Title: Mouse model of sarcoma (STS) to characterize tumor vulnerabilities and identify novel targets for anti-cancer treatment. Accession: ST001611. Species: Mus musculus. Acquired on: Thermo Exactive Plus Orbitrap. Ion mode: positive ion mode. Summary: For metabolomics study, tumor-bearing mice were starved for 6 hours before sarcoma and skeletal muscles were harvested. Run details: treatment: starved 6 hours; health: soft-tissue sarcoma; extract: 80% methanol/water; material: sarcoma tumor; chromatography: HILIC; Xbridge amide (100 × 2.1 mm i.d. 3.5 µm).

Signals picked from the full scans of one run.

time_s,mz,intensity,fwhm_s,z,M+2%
450,229.177,1.2e5,8,-,-
450,101.008,1.1e5,17,-,-
450,159.028,8.6e4,7,-,-
450,244.080,8.1e4,6,-,-
450,229.130,7.7e4,6,-,-
450,180.979,6.4e4,11,-,-
450,243.096,5.7e4,6,-,-
450,100.112,5.5e4,12,-,-
450,174.124,5.1e4,6,-,-
450,358.074,4.5e4,5,-,-
450,208.133,4.1e4,18,-,-
450,296.145,3.9e4,9,-,-
450,285.083,2.7e4,6,-,-
451,86.096,2.1e5,17,-,-
451,143.036,1.3e5,17,-,-
451,244.178,1.0e5,6,-,-
451,319.141,1.0e5,5,-,-
451,249.147,9.8e4,5,-,-
451,259.092,9.2e4,7,-,-
451,162.149,8.5e4,17,-,-
451,189.124,7.8e4,22,-,-
451,175.119,6.7e4,6,-,-
451,124.007,6.2e4,6,-,-
451,161.030,6.2e4,6,-,-
451,182.049,5.6e4,10,-,-
451,235.170,5.6e4,28,-,-
451,417.198,5.2e4,6,-,-
451,128.095,5.1e4,10,-,-
451,176.056,5.1e4,6,-,-
451,339.060,4.8e4,5,-,-
451,166.055,4.7e4,14,-,-
451,145.017,4.2e4,5,-,-
451,147.113,3.7e4,11,-,-
451,148.133,3.6e4,7,-,-
451,119.019,2.7e4,7,-,-
452,344.032,3.1e5,11,-,-
452,115.087,2.8e5,7,-,-
452,418.157,2.5e5,7,-,-
452,269.161,2.5e5,6,-,-
452,666.133,2.5e5,5,-,-
452,170.012,2.4e5,6,-,-
452,269.125,2.3e5,9,-,-
452,132.066,2.3e5,6,-,-
452,198.038,2.0e5,5,-,-
452,122.081,2.0e5,7,-,-
452,277.090,1.8e5,5,-,-
452,85.076,1.7e5,12,-,-
452,125.108,1.7e5,13,-,-
452,223.001,1.6e5,7,-,-
452,782.569,1.4e5,12,1,-
452,263.073,1.3e5,5,-,-
452,243.176,1.3e5,12,2,-
452,131.118,1.2e5,14,-,-
452,110.071,1.1e5,12,-,-
452,85.065,8.6e4,13,-,-
452,786.165,8.5e4,5,-,-
452,245.150,8.4e4,7,-,-
452,191.103,8.2e4,6,-,-
452,281.004,8.1e4,5,-,-
452,177.033,8.0e4,7,-,-
452,279.101,7.5e4,5,-,-
452,226.081,7.2e4,6,-,-
452,82.065,6.9e4,13,-,-
452,112.051,6.7e4,14,-,-
452,181.109,6.1e4,10,-,-
452,97.991,5.1e4,11,-,-
452,177.007,5.0e4,14,-,-
452,118.091,4.9e4,11,-,-
452,260.088,4.8e4,5,-,-
452,293.063,4.6e4,5,-,-
452,97.076,4.5e4,12,-,-
452,156.042,4.4e4,10,-,-
452,222.113,4.1e4,11,-,-
452,82.014,3.8e4,10,-,-
452,212.105,3.7e4,5,-,-
452,174.113,3.7e4,10,-,-
452,147.048,3.5e4,8,-,-
452,156.150,3.5e4,10,-,-
452,279.159,3.2e4,19,-,-
452,192.160,3.1e4,11,-,-
452,111.067,3.0e4,6,-,-
453,310.114,2.9e5,6,-,-
453,116.986,2.7e5,17,-,-
453,288.065,2.4e5,7,-,-
453,246.145,2.4e5,7,-,-
453,113.000,2.2e5,12,-,-
453,349.100,2.1e5,4,-,-
453,122.027,2.1e5,9,-,-
453,274.093,1.9e5,6,-,-
453,229.011,1.8e5,7,-,-
453,148.097,1.5e5,10,-,-
453,292.103,1.4e5,6,-,-
453,221.114,1.3e5,7,-,-
453,311.125,1.2e5,5,-,-
453,246.091,1.2e5,5,-,-
453,261.145,1.2e5,17,-,-
453,157.061,1.2e5,10,-,-
453,195.124,9.2e4,13,-,-
453,231.094,8.6e4,5,-,-
453,162.076,8.4e4,9,-,-
453,215.066,7.8e4,5,-,-
453,127.123,7.5e4,14,-,-
453,326.066,7.2e4,6,-,-
453,111.055,6.9e4,12,-,-
453,160.046,6.6e4,6,-,-
453,246.108,6.6e4,6,-,-
453,255.146,5.8e4,5,-,-
453,255.108,5.7e4,6,-,-
453,172.097,5.0e4,11,-,-
453,156.077,4.9e4,10,-,-
453,276.048,4.7e4,9,-,-
453,130.123,4.7e4,17,-,-
453,228.135,4.4e4,10,-,-
453,217.118,4.3e4,7,-,-
453,329.006,4.3e4,24,-,-
453,172.153,4.2e4,20,-,-
453,219.048,3.5e4,6,-,-
453,379.075,3.4e4,7,-,-
453,144.113,3.3e4,13,-,-
453,147.077,3.3e4,11,-,-
453,145.134,3.3e4,11,-,-
453,123.041,3.0e4,9,-,-
453,371.316,2.9e4,10,-,-
453,202.119,2.6e4,6,-,-
453,206.067,2.5e4,8,-,-
453,97.040,2.2e4,12,-,-
455,215.139,4.3e5,13,1,-
455,333.087,3.7e5,6,-,-
455,188.128,3.7e5,13,1,-
455,259.022,3.1e5,7,-,-
455,288.075,2.9e5,13,-,-
455,256.093,2.4e5,4,-,-
455,213.124,2.2e5,10,1,-
455,247.129,1.7e5,8,-,-
455,246.038,1.7e5,7,-,-
455,127.033,1.7e5,6,-,-
455,272.126,1.5e5,6,-,-
455,97.029,1.4e5,9,-,-
455,762.591,1.2e5,10,-,-
455,298.097,1.0e5,13,-,-
455,759.573,9.2e4,11,-,-
455,239.114,7.5e4,6,-,-
455,128.082,6.8e4,12,-,-
455,258.109,6.5e4,5,-,-
455,806.570,6.1e4,14,1,-
455,244.093,5.5e4,7,-,-
455,194.103,5.2e4,8,-,-
455,216.123,5.1e4,5,-,-
455,176.092,4.5e4,6,-,-
455,184.074,4.3e4,11,-,-
455,808.584,4.0e4,11,-,-
455,736.576,3.3e4,13,-,-
455,326.100,3.0e4,6,-,-
455,145.076,3.0e4,12,-,-
455,217.130,2.9e4,7,-,-
455,160.133,2.8e4,10,-,-
455,221.021,2.7e4,7,-,-
455,120.066,2.6e4,5,-,-
455,120.102,2.6e4,9,-,-
456,305.099,4.7e5,5,-,-
456,196.097,4.7e5,6,-,-
456,74.071,3.7e5,8,-,-
456,84.044,2.7e5,5,-,-
456,270.065,2.6e5,6,-,-
456,180.069,2.5e5,8,-,-
456,252.145,2.4e5,12,1,-
456,370.053,2.4e5,6,-,-
456,154.017,2.0e5,5,-,-
456,255.065,1.5e5,5,-,-
456,582.063,1.4e5,5,-,-
456,565.139,1.3e5,5,-,-
456,152.048,1.3e5,13,-,-
456,204.098,1.0e5,7,-,-
456,240.098,8.8e4,7,-,-
456,834.602,8.4e4,11,1,-
456,810.601,7.9e4,12,1,-
456,233.114,6.5e4,5,-,-
456,125.000,6.0e4,5,-,-
456,349.118,5.3e4,5,-,-
456,106.086,4.9e4,5,-,-
456,185.040,4.4e4,7,-,-
456,344.155,4.2e4,6,-,-
456,125.071,3.3e4,13,-,-
456,787.603,3.3e4,10,-,-
457,251.070,3.4e5,5,-,-
457,195.003,3.3e5,6,-,-
457,154.134,2.2e5,5,-,-
457,345.035,2.0e5,5,-,-
457,140.011,1.8e5,7,-,-
457,146.093,1.0e5,11,-,-
457,177.087,1.0e5,5,-,-
457,155.010,9.6e4,5,-,-
457,310.176,5.4e4,5,-,-
457,87.016,5.3e4,5,-,-
457,327.008,4.3e4,21,-,-
457,154.045,4.2e4,11,-,-
457,313.144,4.1e4,18,-,-
457,227.103,3.6e4,5,-,-
457,112.095,2.3e4,11,-,-
458,204.087,4.9e5,6,-,-
458,326.109,3.9e5,6,-,-
458,138.055,2.9e5,6,-,-
458,290.088,2.8e5,6,-,-
458,247.094,2.4e5,12,-,-
458,227.139,2.2e5,7,-,-
458,172.119,1.8e5,7,-,-
458,188.032,1.7e5,7,-,-
458,186.076,1.6e5,5,-,-
458,100.989,1.5e5,6,-,-
458,192.987,1.4e5,5,-,-
458,152.995,1.4e5,6,-,-
458,186.008,1.4e5,5,-,-
458,207.098,9.7e4,5,-,-
458,175.108,7.6e4,14,-,-
458,176.038,6.8e4,5,-,-
458,119.083,3.4e4,8,-,-
458,314.092,3.2e4,8,-,-
458,201.124,3.1e4,10,-,-
459,233.059,4.8e5,5,-,-
459,615.175,4.6e5,5,-,-
459,92.017,4.2e5,6,-,-
459,290.135,3.9e5,5,-,-
459,174.088,3.0e5,7,-,-
459,149.058,2.9e5,5,-,-
459,162.022,2.8e5,5,-,-
459,129.066,2.6e5,5,-,-
459,114.055,2.4e5,13,-,-
459,236.149,2.3e5,12,-,-
459,290.081,2.3e5,5,-,-
459,320.074,2.2e5,5,-,-
459,245.059,2.1e5,5,-,-
459,131.034,2.0e5,5,-,-
459,77.022,2.0e5,6,-,-
459,100.076,1.7e5,6,-,-
459,170.043,1.3e5,5,-,-
459,117.066,1.1e5,3,-,-
459,128.071,1.1e5,10,-,-
459,219.175,7.7e4,19,-,-
459,786.600,7.0e4,11,-,-
459,342.166,6.7e4,5,-,-
459,230.114,3.2e4,7,-,-
461,696.117,5.2e5,5,-,-
461,521.069,4.2e5,5,-,-
461,245.107,2.8e5,5,-,-
461,144.066,1.2e5,6,-,-
461,231.027,8.4e4,6,-,-
462,119.036,3.3e5,5,-,-
462,86.060,3.2e5,6,-,-
462,87.262,2.8e5,5,-,-
462,387.011,2.7e5,5,-,-
462,213.016,2.5e5,8,-,-
462,189.124,1.4e5,3,-,-
462,405.010,1.1e5,5,-,-
463,140.995,3.8e5,6,-,-
465,72.054,1.2e5,9,-,-
466,285.128,2.9e5,7,-,-
466,721.239,1.5e5,5,-,-
467,91.052,1.3e5,10,-,-
468,495.135,4.1e5,6,-,-
468,306.076,3.7e5,6,-,-
468,559.106,3.4e5,6,-,-
468,170.033,2.9e5,8,-,-
468,177.033,1.9e5,5,-,-
470,81.034,3.3e5,8,-,-
470,118.061,2.9e5,6,-,-
470,103.039,2.8e5,6,-,-
470,136.062,2.8e5,9,-,-
470,171.005,2.6e5,6,-,-
470,377.099,2.2e5,3,-,-
470,276.119,1.9e5,3,-,-
470,73.790,8.9e4,3,-,-
471,140.995,3.8e5,6,-,-
471,335.074,3.4e5,5,-,-
471,175.108,2.7e5,7,-,-
471,414.088,2.6e5,5,-,-
471,97.029,2.5e5,6,-,-
471,145.050,2.4e5,6,-,-
471,204.123,2.3e5,14,-,-
471,468.113,2.0e5,6,-,-
471,365.049,1.5e5,10,-,-
471,140.011,1.4e5,5,-,-
471,394.074,1.4e5,3,-,-
471,300.192,5.8e4,5,-,-
471,262.104,5.3e4,5,-,-
471,236.149,4.7e4,6,-,-
472,447.068,3.7e5,6,-,-
472,112.051,2.8e5,6,-,-
472,298.993,2.7e5,6,-,-
472,543.050,2.6e5,5,-,-
472,205.082,2.3e5,5,-,-
472,144.102,2.3e5,5,-,-
472,217.130,1.3e5,6,-,-
473,193.155,3.5e5,6,-,-
473,152.148,2.9e5,5,-,-
473,211.963,1.7e5,5,-,-
473,174.008,1.5e5,5,-,-
473,322.993,1.5e5,6,-,-
473,187.001,1.2e5,8,-,-
473,404.026,5.9e4,8,-,-
474,307.084,5.1e5,6,-,-
474,230.152,4.9e5,6,-,-
474,106.111,4.9e5,12,-,-
474,104.113,4.1e5,12,-,-
474,104.119,4.1e5,9,-,-
474,371.037,3.3e5,8,-,-
474,104.096,2.5e5,10,-,-
474,104.095,2.4e5,9,-,-
474,508.003,2.1e5,6,-,-
474,234.087,1.6e5,6,-,-
474,199.181,1.5e5,65,-,-
474,190.144,1.2e5,7,-,-
474,177.958,1.2e5,6,-,-
474,444.032,1.2e5,8,-,-
474,761.587,9.0e4,8,-,-
474,70.064,8.8e4,5,-,-
474,247.094,7.4e4,13,-,-
474,275.025,3.8e4,9,-,-
474,243.109,3.3e4,6,-,-
475,348.134,5.0e5,6,-,-
475,166.053,3.6e5,8,-,-
475,329.159,1.8e5,9,-,-
475,173.092,1.5e5,12,-,-
475,100.112,1.1e5,7,-,-
475,86.096,1.1e5,8,-,-
475,283.001,1.1e5,8,-,-
475,260.054,8.3e4,7,-,-
475,299.127,7.7e4,9,-,-
475,232.137,7.3e4,6,-,-
475,116.107,7.0e4,8,-,-
475,72.080,6.4e4,6,-,-
475,278.146,4.0e4,7,-,-
475,241.011,3.3e4,9,-,-
477,127.098,3.7e5,13,-,-
477,152.032,3.3e5,8,-,-
477,185.024,2.4e5,7,-,-
477,191.103,2.0e5,7,-,-
477,606.157,2.0e5,5,-,-
477,332.255,1.4e5,3,-,-
477,187.108,1.3e5,6,-,-
477,198.124,1.2e5,6,-,-
477,231.170,1.2e5,5,-,-
477,429.070,9.9e4,5,-,-
477,205.119,9.6e4,6,-,-
477,218.114,9.4e4,3,-,-
477,734.569,8.3e4,10,-,-
478,152.093,4.7e5,7,-,-
478,135.067,4.3e5,8,-,-
478,331.093,2.4e5,6,-,-
478,185.032,2.1e5,6,-,-
478,125.000,1.8e5,5,-,-
478,315.115,1.8e5,6,-,-
478,132.138,1.5e5,10,-,-
478,112.039,1.4e5,7,-,-
478,171.077,1.3e5,5,-,-
478,229.067,1.1e5,7,-,-
478,221.186,1.0e5,9,-,-
478,95.013,9.8e4,5,-,-
478,85.041,9.2e4,7,-,-
478,189.124,7.8e4,5,-,-
478,574.106,7.2e4,7,-,-
479,151.048,4.8e5,8,-,-
479,131.047,4.6e5,8,-,-
479,291.130,3.9e5,5,-,-
479,259.108,3.7e5,6,-,-
479,184.073,3.1e5,7,-,-
479,296.066,2.3e5,6,-,-
479,293.146,2.1e5,7,-,-
479,160.133,1.6e5,6,-,-
479,226.050,1.5e5,8,-,-
479,70.065,8.6e4,8,-,-
479,334.118,7.6e4,3,-,-
479,447.347,6.5e4,9,-,-
479,781.842,5.7e4,6,-,-
479,227.139,3.3e4,9,-,-
480,88.076,4.9e5,7,-,-
480,190.119,3.2e5,6,-,-
480,288.096,8.8e4,5,-,-
480,210.072,6.9e4,8,-,-
480,191.041,6.8e4,7,-,-
480,267.023,6.0e4,8,-,-
481,385.129,4.6e5,6,1,-
481,238.045,4.1e5,6,-,-
481,252.144,3.1e5,7,-,-
481,366.080,3.0e5,6,-,-
481,362.133,1.7e5,5,-,-
481,369.214,1.3e5,5,-,-
481,144.138,1.3e5,32,-,-
481,564.111,1.2e5,5,-,-
481,87.044,9.6e4,6,-,-
481,473.199,9.0e4,5,-,-
481,490.074,8.6e4,5,-,-
481,79.021,7.1e4,59,-,-
481,283.046,7.0e4,4,-,-
481,327.008,6.6e4,32,-,-
481,393.091,5.9e4,5,-,-
481,118.069,5.9e4,63,-,-
481,758.569,5.1e4,29,-,-
481,392.288,5.0e4,4,-,-
482,116.034,3.5e5,7,-,-
482,389.132,3.2e5,8,-,-
